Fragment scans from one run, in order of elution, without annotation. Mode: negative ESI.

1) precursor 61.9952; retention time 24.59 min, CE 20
61.987/100 61.995/15

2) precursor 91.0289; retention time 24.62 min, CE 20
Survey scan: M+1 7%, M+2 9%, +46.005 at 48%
50.002/31 59.966/1 64.006/1 64.018/6 65.013/2 74.990/12 91.029/100

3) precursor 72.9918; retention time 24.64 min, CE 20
55.944/4 57.992/10 58.762/4 58.841/4 61.214/4 62.680/3 63.804/4 63.827/4 64.004/3 72.992/100

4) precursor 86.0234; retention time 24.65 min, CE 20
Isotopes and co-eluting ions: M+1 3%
54.029/2 56.013/2 57.992/6 58.029/5 59.013/2 63.923/2 68.013/7 86.023/100

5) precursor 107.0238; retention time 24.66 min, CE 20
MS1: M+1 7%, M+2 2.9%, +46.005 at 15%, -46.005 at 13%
64.005/13 64.018/2 65.013/100 65.997/44 103.919/2 107.024/17

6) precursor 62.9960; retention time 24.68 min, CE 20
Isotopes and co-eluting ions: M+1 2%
55.995/1 62.996/100

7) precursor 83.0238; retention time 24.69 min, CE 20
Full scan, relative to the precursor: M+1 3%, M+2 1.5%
56.000/1 65.013/7 65.997/2 68.000/3 83.024/100

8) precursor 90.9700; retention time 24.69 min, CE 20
50.002/100 59.966/4 64.005/5 64.018/22 65.013/6 74.990/41 75.961/3 90.970/83

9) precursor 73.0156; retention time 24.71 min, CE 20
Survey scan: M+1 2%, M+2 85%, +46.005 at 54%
54.205/4 54.247/4 57.516/4 57.992/9 58.581/3 61.092/4 61.094/5 62.292/4 66.390/3 73.016/100

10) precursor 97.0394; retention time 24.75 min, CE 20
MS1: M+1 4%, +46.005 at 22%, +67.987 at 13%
67.029/5 69.008/6 69.016/13 69.085/4 75.918/4 78.958/72 78.966/41 82.016/11 97.039/100

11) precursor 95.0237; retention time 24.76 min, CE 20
50.002/2 58.971/3 68.013/12 76.969/100 95.024/14

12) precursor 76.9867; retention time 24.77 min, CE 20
59.984/100

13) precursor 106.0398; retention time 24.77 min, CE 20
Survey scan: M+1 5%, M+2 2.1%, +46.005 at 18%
64.018/12 65.013/18 65.997/3 79.029/2 87.924/1 106.040/100

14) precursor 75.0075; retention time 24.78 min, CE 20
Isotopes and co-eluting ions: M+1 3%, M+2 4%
57.992/3 59.495/1 59.966/2 63.707/1 72.992/7 75.008/100

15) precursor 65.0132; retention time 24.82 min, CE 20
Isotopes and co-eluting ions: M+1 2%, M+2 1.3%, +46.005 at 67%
64.005/5 65.013/100

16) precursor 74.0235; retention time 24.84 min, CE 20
57.992/100 58.567/2 59.013/4 59.984/8 60.984/2 74.024/89

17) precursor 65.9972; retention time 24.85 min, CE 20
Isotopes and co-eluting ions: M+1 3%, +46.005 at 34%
65.997/100 66.009/89

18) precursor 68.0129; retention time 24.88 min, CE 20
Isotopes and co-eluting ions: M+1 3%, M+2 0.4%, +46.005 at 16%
50.002/34 65.997/4 68.013/100

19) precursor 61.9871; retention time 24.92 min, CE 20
61.987/100 61.995/13

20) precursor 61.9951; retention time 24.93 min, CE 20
61.987/100 61.995/14

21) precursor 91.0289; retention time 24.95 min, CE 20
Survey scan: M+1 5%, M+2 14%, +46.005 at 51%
50.002/32 59.966/1 64.005/1 64.018/6 65.013/1 65.894/1 74.990/16 91.029/100

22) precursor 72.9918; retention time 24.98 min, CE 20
56.013/7 56.358/4 57.992/50 58.639/5 60.985/4 61.038/4 66.008/4 66.345/5 66.369/5 72.992/100

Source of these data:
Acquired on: Q Exactive
Run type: pooled QC
Method: HILIC negative mode
This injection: chromatography: HILIC; SeQuant ZIC- pHILIC (150 x 2.1mm,5um); material: Bacterial cells
Project: Homarine catabolism: Ruegeria pomeroyi DSS-3 comparative metabolomics under homarine and glucose supported growth
Accession: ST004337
